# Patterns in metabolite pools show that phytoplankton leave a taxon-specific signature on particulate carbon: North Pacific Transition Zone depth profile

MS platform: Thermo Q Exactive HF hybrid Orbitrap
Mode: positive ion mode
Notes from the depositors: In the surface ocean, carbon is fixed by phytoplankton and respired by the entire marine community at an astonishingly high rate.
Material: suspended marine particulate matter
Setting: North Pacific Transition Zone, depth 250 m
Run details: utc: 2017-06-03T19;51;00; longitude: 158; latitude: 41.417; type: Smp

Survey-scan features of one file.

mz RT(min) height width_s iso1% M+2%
169.122 13.83 3.0e4 75 - -
178.083 13.83 2.7e4 24 - -
149.071 13.83 2.7e4 5 - -
234.134 13.83 2.7e4 7 - -
231.124 13.83 2.6e4 29 - -
102.022 13.83 2.6e4 9 - -
96.081 13.83 2.5e4 18 - -
241.019 13.85 1.3e5 82 - -
166.083 13.85 7.6e4 91 - -
186.160 13.85 5.8e4 60 - -
194.060 13.85 4.0e4 71 - -
543.942 13.85 3.6e4 70 - -
649.883 13.85 3.4e4 19 - -
133.105 13.85 2.9e4 51 - -
279.001 13.86 4.4e4 77 - -
155.107 13.86 3.8e4 215 - -
130.098 13.86 3.6e4 69 - -
134.118 13.86 3.2e4 60 - -
121.966 13.90 3.3e4 6 - -
97.065 13.91 3.2e4 47 - -
180.102 13.96 2.6e4 46 - -
437.997 13.99 1.0e5 81 - -
155.982 13.99 7.0e4 82 - -
140.067 13.99 5.6e4 82 - -
167.107 13.99 4.0e4 54 - -
153.091 13.99 3.3e4 137 - -
185.026 13.99 3.0e4 75 - -
145.097 13.99 2.6e4 10 - -
219.989 14.00 4.2e4 72 - -
95.050 14.00 3.3e4 20 - -
500.949 14.00 2.9e4 62 - -
130.065 14.00 2.5e4 5 - -
149.071 14.02 3.1e4 9 - -
499.952 14.02 3.0e4 77 - -
140.021 14.03 8.8e4 215 - -
274.057 14.03 3.4e4 39 - -
156.138 14.03 2.7e4 20 - -
128.118 14.03 2.7e4 34 - -
223.987 14.05 4.9e4 71 - -
218.129 14.05 2.6e4 12 - -
333.082 14.06 4.2e4 67 - -
141.066 14.06 2.9e4 9 - -
100.051 14.06 2.8e4 23 - -
176.082 14.08 2.5e4 41 - -
94.546 14.09 1.3e5 20 - -
525.894 14.09 3.0e4 20 - -
192.113 14.09 2.5e4 13 - -
175.087 14.11 2.6e4 42 - -
183.073 14.12 3.3e4 137 - -
134.118 14.17 3.6e4 39 - -
307.956 14.19 2.9e4 39 - -
107.061 14.19 2.5e4 36 - -
195.975 14.20 3.6e4 80 - -
232.984 14.20 3.5e4 78 - -
143.011 14.22 5.8e4 214 - -
267.977 14.22 4.9e4 39 - -
398.968 14.22 3.5e4 73 - -
187.999 14.22 3.0e4 38 - -
202.040 14.22 2.5e4 7 - -
313.044 14.22 2.5e4 11 - -
120.973 14.23 4.1e4 72 - -
188.128 14.23 2.5e4 18 - -
328.978 14.25 4.3e4 69 - -
200.042 14.26 1.1e5 161 - -
649.883 14.26 3.2e4 29 - -
288.290 14.28 2.7e4 23 - -
125.020 14.28 2.5e4 28 - -
231.983 14.31 1.1e5 82 - -
503.912 14.31 3.2e4 44 - -
139.075 14.31 3.0e4 23 - -
274.274 14.31 2.5e4 26 - -
126.041 14.32 7.3e4 214 - -
239.985 14.32 7.2e4 69 - -
213.094 14.32 5.1e4 19 - -
121.966 14.32 3.6e4 39 - -
648.886 14.32 3.3e4 25 - -
141.066 14.32 2.9e4 15 - -
158.015 14.32 2.8e4 71 - -
179.997 14.32 2.5e4 19 - -
140.004 14.34 5.1e4 82 - -
271.008 14.34 4.8e4 63 - -
150.091 14.34 2.9e4 23 - -
396.970 14.35 6.7e4 79 - -
496.918 14.35 2.8e4 40 - -
102.022 14.37 2.5e4 30 - -
152.036 14.40 7.4e4 61 - -
135.077 14.40 4.2e4 88 - -
114.055 14.40 2.9e4 63 - -
193.063 14.41 2.9e4 21 - -
227.520 14.41 2.6e4 23 - -
336.326 14.41 2.5e4 11 - -
269.011 14.43 1.5e5 178 - -
199.006 14.45 6.5e4 76 - -
397.971 14.45 3.2e4 69 - -
128.107 14.45 2.6e4 5 - -
352.980 14.46 4.0e4 89 - -
85.040 14.46 3.2e4 11 - -
222.024 14.46 3.2e4 77 - -
143.055 14.46 3.0e4 41 - -
181.122 14.46 2.5e4 29 - -
100.025 14.48 1.3e5 173 - -
84.012 14.48 5.1e4 189 - -
213.094 14.48 4.9e4 13 - -
523.896 14.48 4.2e4 75 - -
501.914 14.48 4.1e4 79 - -
158.081 14.48 2.7e4 31 - -
138.028 14.49 9.9e4 215 - -
253.965 14.49 4.1e4 26 - -
647.884 14.49 3.6e4 80 - -
169.109 14.49 3.5e4 17 - -
314.997 14.51 1.1e5 176 - -
153.033 14.51 8.9e4 216 - -
205.109 14.51 2.6e4 5 - -
188.128 14.51 2.5e4 18 - -
172.153 14.51 2.5e4 12 - -
276.093 14.52 3.7e4 27 - -
182.024 14.55 7.6e4 96 - -
224.037 14.55 3.3e4 19 - -
207.073 14.57 1.0e5 90 - -
142.054 14.57 8.6e4 174 - -
167.013 14.57 6.6e4 187 - -
181.048 14.57 4.2e4 9 - -
208.039 14.57 3.3e4 86 - -
240.998 14.58 3.4e4 101 - -
114.067 14.58 2.7e4 13 - -
239.128 14.58 2.7e4 8 - -
167.047 14.60 9.4e4 63 - -
87.092 14.60 8.7e4 11 - -
284.004 14.61 1.5e5 5 - -
224.979 14.61 1.4e5 5 - -
348.967 14.61 1.3e5 5 - -
168.044 14.61 1.2e5 67 - -
282.970 14.61 8.6e4 4 - -
83.015 14.61 4.6e4 170 - -
299.981 14.61 4.5e4 5 - -
95.050 14.61 3.2e4 29 - -
97.065 14.61 3.0e4 26 - -
183.161 14.61 2.9e4 46 - -
178.083 14.61 2.5e4 17 - -
322.946 14.63 6.1e4 4 - -
356.938 14.63 3.6e4 18 - -
72.045 14.63 3.4e4 11 - -
363.960 14.63 3.3e4 5 - -
157.042 14.63 3.1e4 14 - -
156.138 14.63 2.5e4 19 - -
326.844 14.63 2.5e4 20 - -
167.082 14.64 2.9e4 14 - -
169.122 14.64 2.6e4 16 - -
370.054 14.66 3.2e4 10 - -
322.848 14.67 5.2e4 110 - -
626.889 14.67 4.2e4 7 - -
103.051 14.69 6.1e4 14 - -
816.948 14.69 6.0e4 14 - -
252.965 14.69 5.7e4 30 - -
692.968 14.69 5.4e4 17 - -
279.961 14.69 4.7e4 29 - -
335.964 14.69 4.1e4 23 - -
205.001 14.69 3.1e4 39 - -
386.931 14.69 2.7e4 6 - -
293.991 14.70 1.4e5 38 21 27
535.507 14.70 1.2e5 14 51 -
826.985 14.70 9.3e4 20 - -
496.866 14.70 8.4e4 42 - -
232.999 14.70 8.3e4 14 - -
483.899 14.70 7.7e4 20 - -
115.557 14.70 7.6e4 18 - -
826.885 14.70 7.1e4 20 - -
598.893 14.70 6.3e4 23 - -
817.948 14.70 5.3e4 11 74 -
367.007 14.70 5.1e4 12 - -
227.521 14.70 5.0e4 25 - -
252.013 14.70 4.5e4 19 - -
120.102 14.70 3.4e4 41 - -
828.881 14.70 3.3e4 14 - -
192.138 14.70 2.8e4 27 - -
462.978 14.72 1.0e5 20 - -
823.491 14.72 9.6e4 15 - -
651.001 14.72 8.4e4 4 46 -
824.489 14.72 8.2e4 10 - -
370.939 14.72 7.4e4 30 - -
712.953 14.72 7.3e4 28 - -
456.885 14.72 7.2e4 32 - -
652.497 14.72 6.7e4 8 - -
458.883 14.72 6.5e4 24 - -
609.862 14.72 6.3e4 24 - -
563.894 14.72 4.9e4 15 - -
759.452 14.72 4.8e4 10 - -
270.279 14.72 4.4e4 279 - -
134.034 14.72 4.2e4 21 - -
347.985 14.72 4.1e4 19 - -
187.004 14.72 3.3e4 5 - -
827.945 14.72 3.2e4 25 - -
667.837 14.72 3.2e4 15 - -
278.969 14.72 3.2e4 13 - -
150.055 14.72 3.0e4 9 - -
463.926 14.72 3.0e4 8 - -
252.022 14.72 2.9e4 4 - -
142.123 14.72 2.7e4 53 - -
464.876 14.72 2.6e4 6 - -
122.547 14.73 1.2e5 30 - -
